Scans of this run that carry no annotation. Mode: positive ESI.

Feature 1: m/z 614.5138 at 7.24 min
- Large (50-100%): 614.5164
- Medium (10-50%): 100.1128 / 563.3497 / 579.3813
- Small (0-10%): 59.0629 / 83.0904 / 281.0114 / 295.0320 / 309.0814 / 335.2480

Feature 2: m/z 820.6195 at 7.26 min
- Large (50-100%): 762.5977 / 820.6225
- Medium (10-50%): 184.0732
- Small (0-10%): 760.5037

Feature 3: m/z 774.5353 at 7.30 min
- Large (50-100%): 774.5345
- Medium (10-50%): 184.0737 / 731.4926
- Small (0-10%): 86.1015 / 164.0101 / 185.0810 / 186.0801 / 463.2368 / 633.5204 / 633.5485 / 651.5331 / 726.5018 / 762.6035 / 763.5928 / 764.6036

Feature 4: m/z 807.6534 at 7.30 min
- Large (50-100%): 624.5694 / 748.5577
- Medium (10-50%): 579.5320 / 720.5476
- Small (0-10%): 146.9803 / 510.4013 / 772.5979 / 772.6147 / 805.0524

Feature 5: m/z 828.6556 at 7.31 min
- Large (50-100%): 770.6038
- Medium (10-50%): 184.0733 / 828.6472
- Small (0-10%): 768.5136 / 768.5482 / 768.6126

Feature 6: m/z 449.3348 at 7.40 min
- Large (50-100%): 449.3377
- Medium (10-50%): 59.0637

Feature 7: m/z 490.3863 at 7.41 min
- Large (50-100%): 490.3906
- Medium (10-50%): 100.1131
- Small (0-10%): 55.0572 / 83.0879 / 391.2864

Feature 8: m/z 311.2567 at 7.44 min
- Large (50-100%): 311.2588
- Medium (10-50%): 294.1763
- Small (0-10%): 69.0713 / 81.0731 / 83.0874 / 84.0819 / 121.0974 / 135.1199 / 163.1424 / 221.1142 / 237.2220

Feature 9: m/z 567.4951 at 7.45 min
- Large (50-100%): 313.2759 / 549.4857
- Medium (10-50%): 237.2383 / 285.2494 / 311.2604 / 413.2661 / 494.3793 / 549.5364 / 549.5524
- Small (0-10%): 219.2126 / 236.2382 / 339.2902

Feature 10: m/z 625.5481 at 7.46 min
- Large (50-100%): 59.0631 / 328.2581 / 407.3168 / 408.3267 / 520.4433
- Medium (10-50%): 263.2360 / 326.2372 / 327.2552 / 464.3756 / 492.4230
- Small (0-10%): 88.1153 / 183.1807 / 380.2743 / 408.2958

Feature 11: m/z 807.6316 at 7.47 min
- Large (50-100%): 807.6323
- Medium (10-50%): 624.5674 / 748.5564
- Small (0-10%): 184.0703 / 579.5418 / 748.4952 / 805.0804

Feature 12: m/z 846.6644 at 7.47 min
- Large (50-100%): 661.6119 / 788.6123
- Medium (10-50%): 184.0736
- Small (0-10%): 759.5876 / 763.5963 / 786.5350

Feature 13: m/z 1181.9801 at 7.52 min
- Large (50-100%): 615.4927
- Medium (10-50%): 589.4780 / 1181.9819

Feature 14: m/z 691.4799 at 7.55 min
- Large (50-100%): 631.4542 / 691.4799
- Medium (10-50%): 295.2016 / 319.1908 / 375.2159
- Small (0-10%): 293.1769 / 321.1972 / 321.2200 / 413.2626 / 571.4241 / 571.4440 / 575.5033

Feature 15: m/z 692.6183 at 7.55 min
- Large (50-100%): 692.6151
- Medium (10-50%): 100.1135 / 632.4636
- Small (0-10%): 55.0588 / 83.0881 / 319.1958 / 320.1995 / 375.2213 / 376.2210 / 575.5745 / 577.5113 / 577.5283 / 631.4603

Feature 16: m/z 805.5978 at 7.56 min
- Large (50-100%): 143.1541
- Medium (10-50%): 184.0733 / 413.2640 / 414.2684 / 415.2772 / 718.5773 / 746.6002
- Small (0-10%): 143.1176 / 415.2528 / 507.3990 / 532.3763 / 576.5080 / 620.5630 / 641.5076 / 663.4425 / 745.4240 / 745.5152 / 745.5743 / 746.4918 / 747.5950 / 770.5960 / 788.6245

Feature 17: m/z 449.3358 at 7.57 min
- Large (50-100%): 59.0638 / 449.3405

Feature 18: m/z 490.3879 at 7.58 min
- Large (50-100%): 100.1135 / 490.3887
- Small (0-10%): 55.0563 / 83.0888 / 391.2762

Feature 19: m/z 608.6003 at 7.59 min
- Large (50-100%): 496.2632 / 552.3348
- Medium (10-50%): 328.0831 / 439.2018 / 440.2097 / 495.2680 / 531.4434 / 551.3243 / 552.3069
- Small (0-10%): 59.0625 / 133.0836 / 261.1427 / 327.0713 / 337.2718 / 383.1491 / 384.1407 / 551.3457 / 573.5059 / 591.4769 / 591.5061

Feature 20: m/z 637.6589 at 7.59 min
- Large (50-100%): 602.5222
- Medium (10-50%): 337.2746 / 338.2782 / 339.2898 / 340.2932 / 620.5309

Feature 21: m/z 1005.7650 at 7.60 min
- Large (50-100%): 615.4972
- Medium (10-50%): 413.2654 / 1005.7750

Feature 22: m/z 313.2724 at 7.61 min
- Large (50-100%): 91.0569 / 149.0246 / 313.2747
- Medium (10-50%): 183.1012 / 184.1063 / 205.0837 / 268.1526
- Small (0-10%): 57.0733 / 65.0403 / 65.0472 / 73.0278 / 89.0616 / 121.0297 / 240.1504 / 257.2476 / 296.1377

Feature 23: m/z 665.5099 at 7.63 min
- Large (50-100%): 665.5041
- Medium (10-50%): 496.2668 / 497.2748 / 553.3342 / 609.3931
- Small (0-10%): 327.0650 / 383.1432 / 384.1388 / 384.1546 / 440.2097 / 441.2062 / 495.2545 / 552.3268 / 566.5440 / 608.3847 / 608.4040

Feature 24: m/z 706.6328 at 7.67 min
- Large (50-100%): 706.6302
- Medium (10-50%): 88.1132 / 565.5544
- Small (0-10%): 88.0779 / 184.0756 / 393.2935 / 429.3770 / 469.3681 / 646.4514

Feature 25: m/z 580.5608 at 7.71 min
- Large (50-100%): 264.2657 / 562.5555
- Medium (10-50%): 252.2724 / 337.2832
- Small (0-10%): 250.2543 / 282.2688 / 282.2890 / 544.5525 / 562.5809

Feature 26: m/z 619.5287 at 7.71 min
- Large (50-100%): 601.5208 / 619.5245
- Small (0-10%): 109.1035 / 245.2293 / 261.2210 / 265.2581 / 289.2523 / 313.2718 / 325.2651 / 335.2568 / 336.2563 / 337.2750 / 338.2638 / 338.2760 / 339.2944 / 363.2897 / 429.3890 / 527.4771 / 537.3976 / 545.4767 / 602.5237

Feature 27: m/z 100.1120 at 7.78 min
- Large (50-100%): 55.0578 / 83.0876 / 100.1143
- Small (0-10%): 58.0696

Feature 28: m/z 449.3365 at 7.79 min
- Large (50-100%): 449.3352
- Medium (10-50%): 59.0629
- Small (0-10%): 350.3394

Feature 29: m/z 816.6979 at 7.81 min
- Large (50-100%): 816.6904
- Medium (10-50%): 184.0731
- Small (0-10%): 185.0767 / 186.0765 / 197.0789 / 519.3764 / 599.5148 / 618.6135 / 626.5797 / 631.5471 / 633.5075 / 636.6234 / 654.6328 / 654.6530 / 750.5659 / 757.5135 / 758.5582 / 758.6030 / 781.6403 / 798.6791 / 799.6107 / 809.6689

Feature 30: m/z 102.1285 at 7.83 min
- Large (50-100%): 102.1293
- Medium (10-50%): 60.0475 / 60.0840
- Small (0-10%): 58.0679 / 72.0839 / 74.1012

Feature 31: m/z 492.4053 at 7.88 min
- Large (50-100%): 102.1289 / 492.4007
- Medium (10-50%): 363.1689 / 419.2340 / 475.2849 / 475.3098
- Small (0-10%): 60.0820 / 84.0848 / 100.1097 / 101.1133 / 251.0406 / 251.0616 / 307.1021 / 411.0959 / 475.1826

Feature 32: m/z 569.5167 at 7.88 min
- Large (50-100%): 311.2577 / 312.2638 / 551.5034
- Medium (10-50%): 240.2709 / 241.2672 / 313.2762
- Small (0-10%): 219.2087 / 267.2868 / 285.2455 / 314.2670 / 552.4633 / 552.5096

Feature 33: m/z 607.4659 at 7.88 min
- Large (50-100%): 607.4706
- Small (0-10%): 217.0935

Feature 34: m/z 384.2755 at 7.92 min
- Large (50-100%): 384.2705
- Medium (10-50%): 165.0905 / 227.1286 / 255.1217
- Small (0-10%): 57.0746 / 57.0794 / 73.0298 / 121.0600 / 209.1186 / 255.1441 / 367.2501

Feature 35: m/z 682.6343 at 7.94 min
- Large (50-100%): 88.1140 / 682.6309
- Medium (10-50%): 665.4542
- Small (0-10%): 88.0775 / 311.1711 / 497.2674 / 497.2787 / 552.3341 / 608.3884 / 609.3926 / 649.4495 / 664.4733

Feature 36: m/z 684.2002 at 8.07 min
- Large (50-100%): 684.2015
- Medium (10-50%): 341.0181 / 355.0706 / 429.0872
- Small (0-10%): 73.0492 / 147.0664 / 207.0322 / 221.0847 / 266.9995 / 281.0520 / 295.1033 / 324.9888 / 400.9863 / 475.0091 / 489.0552

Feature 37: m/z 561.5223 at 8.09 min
- Large (50-100%): 561.5235
- Small (0-10%): 71.0965 / 83.0857 / 111.1139 / 133.0833 / 155.1835 / 550.6207 / 550.6434 / 559.7218

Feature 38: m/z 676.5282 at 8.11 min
- Large (50-100%): 616.1710
- Medium (10-50%): 197.0784 / 659.4989 / 676.5250
- Small (0-10%): 163.1503 / 203.1765 / 231.1097 / 498.1506 / 557.1729

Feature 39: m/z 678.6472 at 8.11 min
- Large (50-100%): 381.3005 / 407.3155 / 573.4828
- Medium (10-50%): 379.2850 / 489.3953 / 491.4098 / 661.5341 / 678.6491
- Small (0-10%): 263.2393 / 311.2604 / 383.3169 / 405.3006 / 433.3258 / 433.3404 / 461.3711 / 463.3696 / 517.4254 / 545.4576 / 578.5859 / 579.5930 / 580.5282 / 601.5123

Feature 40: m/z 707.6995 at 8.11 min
- Large (50-100%): 707.7020
- Medium (10-50%): 88.1125 / 317.2121 / 321.2116 / 602.5818 / 647.5006
- Small (0-10%): 59.0626 / 60.0857 / 184.0724 / 262.2527 / 309.2127 / 408.3142 / 450.3336 / 572.5806 / 625.5466 / 630.5339 / 647.4777 / 648.5390

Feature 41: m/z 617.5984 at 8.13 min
- Large (50-100%): 617.5948
- Medium (10-50%): 544.5051
- Small (0-10%): 123.1176 / 478.4667 / 516.5128 / 558.1654

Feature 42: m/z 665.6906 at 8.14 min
- Large (50-100%): 630.5516
- Medium (10-50%): 337.2742 / 338.2759 / 367.3186 / 368.3245 / 648.5629
- Small (0-10%): 88.1146 / 339.2885 / 340.2951 / 365.3057 / 366.3064 / 665.6888

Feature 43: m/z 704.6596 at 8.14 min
- Large (50-100%): 407.3137 / 599.5051
- Medium (10-50%): 184.0741 / 261.2146 / 405.3123 / 409.3283 / 687.5607
- Small (0-10%): 59.0645 / 100.1140 / 185.0727 / 263.2484 / 320.1966 / 339.2867 / 381.3055 / 489.3901 / 517.4293 / 605.5887 / 643.4809 / 644.4659 / 644.5038 / 669.5339 / 687.4951

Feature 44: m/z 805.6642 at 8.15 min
- Large (50-100%): 805.6715
- Medium (10-50%): 413.2688 / 414.2699 / 415.2741
- Small (0-10%): 59.0635 / 143.1550 / 184.0730 / 185.0777 / 186.0777 / 413.2476 / 492.4177 / 505.3913 / 508.4039 / 531.4105 / 532.4056 / 575.4888 / 576.5010 / 718.5565 / 745.5118 / 745.5424 / 787.6146 / 788.6464

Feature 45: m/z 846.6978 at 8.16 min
- Large (50-100%): 547.3966 / 661.6105
- Medium (10-50%): 603.5306
- Small (0-10%): 184.0795 / 265.2513 / 545.3689 / 549.4175 / 549.4778 / 549.5005 / 573.4850 / 575.5081 / 759.5892 / 787.5476 / 788.5768 / 788.6106 / 788.6650 / 811.6300 / 811.6705 / 829.6469

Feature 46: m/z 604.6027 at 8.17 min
- Large (50-100%): 604.6010
- Medium (10-50%): 266.2832 / 586.5844
- Small (0-10%): 69.0695 / 88.1149 / 95.0896 / 121.0994 / 135.1146 / 264.2431 / 264.2722 / 266.2544 / 277.2150 / 284.2915 / 297.2499 / 338.3503 / 340.3597 / 531.4984 / 586.6273

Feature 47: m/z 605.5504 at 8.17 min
- Large (50-100%): 605.5502
- Medium (10-50%): 266.2844 / 267.2921 / 337.2727 / 587.5385 / 587.5966
- Small (0-10%): 71.0855 / 123.1156 / 137.1311 / 197.1310 / 215.1283 / 264.2729 / 265.2834 / 284.2922 / 338.3403 / 340.3658 / 373.1938 / 383.3228 / 587.6219 / 603.5742

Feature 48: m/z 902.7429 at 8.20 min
- Large (50-100%): 902.7360
- Medium (10-50%): 603.5335 / 867.7008
- Small (0-10%): 512.4340 / 545.4059 / 573.4883 / 575.5042 / 585.4467 / 587.4597 / 587.4807 / 589.4777 / 601.5250 / 605.5473 / 611.4722 / 613.4791 / 625.5133 / 743.5709 / 743.5917 / 767.6280 / 849.7045 / 884.7098 / 885.7014

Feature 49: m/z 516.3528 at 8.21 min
- Large (50-100%): 516.3464
- Medium (10-50%): 165.0956 / 471.3206
- Small (0-10%): 321.2530 / 359.1956

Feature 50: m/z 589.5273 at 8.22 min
- Large (50-100%): 589.5319
- Medium (10-50%): 59.0624 / 516.4785

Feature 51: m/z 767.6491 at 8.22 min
- Large (50-100%): 767.6518
- Medium (10-50%): 184.0721 / 493.3868 / 494.3926
- Small (0-10%): 59.0641 / 185.0725 / 377.2168 / 467.3668 / 468.3525 / 468.3777 / 468.3869 / 578.5015 / 578.5215 / 580.5245 / 582.5377 / 626.4914 / 626.5338 / 690.5146 / 707.5194 / 707.5400 / 708.5034 / 708.5240

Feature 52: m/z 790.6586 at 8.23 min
- Large (50-100%): 605.5494
- Medium (10-50%): 184.0731 / 491.3729 / 493.3891 / 517.3885 / 575.5078 / 773.6195
- Small (0-10%): 265.2471 / 352.2846 / 519.4061 / 545.4180 / 601.5208 / 603.5389 / 730.4440 / 731.4911 / 755.6177

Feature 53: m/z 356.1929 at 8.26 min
- Large (50-100%): 283.1740 / 356.1963
- Medium (10-50%): 73.0317 / 89.0608 / 133.0882 / 227.1238 / 227.1317 / 235.9047 / 311.1751
- Small (0-10%): 93.0699 / 121.0643 / 121.0752 / 161.0806 / 165.0910 / 239.1502 / 339.1543

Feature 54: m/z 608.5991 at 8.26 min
- Large (50-100%): 337.2740
- Medium (10-50%): 217.1024 / 236.2352 / 550.6234 / 572.5631 / 590.5937
- Small (0-10%): 59.0652 / 123.1166 / 254.2842 / 560.5580 / 590.5517 / 591.4999 / 591.5377

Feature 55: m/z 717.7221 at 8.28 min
- Large (50-100%): 184.0729 / 717.7195
- Medium (10-50%): 88.1131 / 618.6269 / 630.6222 / 699.5745
- Small (0-10%): 86.0981 / 327.2455 / 418.2990 / 461.3575 / 612.5844 / 616.5767 / 616.6188 / 630.5989 / 643.6199 / 657.4707 / 657.5844 / 682.5849 / 699.6006 / 700.6126

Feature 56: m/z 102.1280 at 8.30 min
- Large (50-100%): 102.1301
- Medium (10-50%): 60.0479 / 60.0845
- Small (0-10%): 53.0051 / 58.0691 / 72.0852 / 74.0986

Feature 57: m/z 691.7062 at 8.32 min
- Large (50-100%): 592.5999 / 656.5475
- Medium (10-50%): 88.1183 / 266.2819 / 298.2598 / 340.2906 / 389.3117 / 390.3096 / 574.6158 / 618.4865 / 674.5765
- Small (0-10%): 266.2986 / 300.2791 / 341.2964 / 379.3654 / 391.3287 / 392.3149 / 604.5165 / 618.5140 / 618.5403 / 656.5876 / 674.6052

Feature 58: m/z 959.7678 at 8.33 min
- Large (50-100%): 837.6741
- Medium (10-50%): 668.4758 / 769.6303 / 899.7056 / 942.7552
- Small (0-10%): 59.0633

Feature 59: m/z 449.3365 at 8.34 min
- Large (50-100%): 59.0636 / 449.3364
- Small (0-10%): 155.0652 / 235.1358 / 419.3460

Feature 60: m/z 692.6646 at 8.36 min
- Large (50-100%): 692.6556
- Medium (10-50%): 393.2990 / 395.3151 / 397.3225 / 407.3099 / 409.3246 / 421.3344 / 573.4852 / 587.4987 / 632.4531 / 674.6422 / 675.5692
- Small (0-10%): 263.2268 / 336.1897 / 369.3344 / 419.2941 / 419.3221 / 549.4822 / 551.5089 / 577.5173 / 587.5291 / 601.5158

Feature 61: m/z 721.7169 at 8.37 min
- Large (50-100%): 580.5335 / 604.5956 / 661.5023 / 721.7164
- Medium (10-50%): 59.0639 / 88.1140 / 264.2671 / 321.2093 / 606.5313 / 620.5269 / 622.6115
- Small (0-10%): 184.0641 / 184.0764 / 323.2268 / 405.3296 / 451.2240 / 579.5181 / 586.5666 / 586.5860 / 604.6233 / 616.5943 / 619.5242

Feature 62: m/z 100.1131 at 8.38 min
- Large (50-100%): 55.0584 / 83.0878 / 100.1147
- Small (0-10%): 53.0418 / 55.0811 / 58.0685

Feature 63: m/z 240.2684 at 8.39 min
- Large (50-100%): 127.0863 / 195.1225 / 223.1194
- Medium (10-50%): 73.0302 / 85.0407 / 89.0613 / 133.0855 / 198.0833 / 205.1102 / 240.2675
- Small (0-10%): 84.0835 / 140.0746 / 149.0257 / 156.0750 / 164.0745 / 177.1132 / 180.1122 / 180.9797 / 198.1281 / 222.1571

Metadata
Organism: Homo sapiens
Sample: material: subcutaneous adipose tissue; method: QTOF positive mode; treatment: before acute exercise
Dataset: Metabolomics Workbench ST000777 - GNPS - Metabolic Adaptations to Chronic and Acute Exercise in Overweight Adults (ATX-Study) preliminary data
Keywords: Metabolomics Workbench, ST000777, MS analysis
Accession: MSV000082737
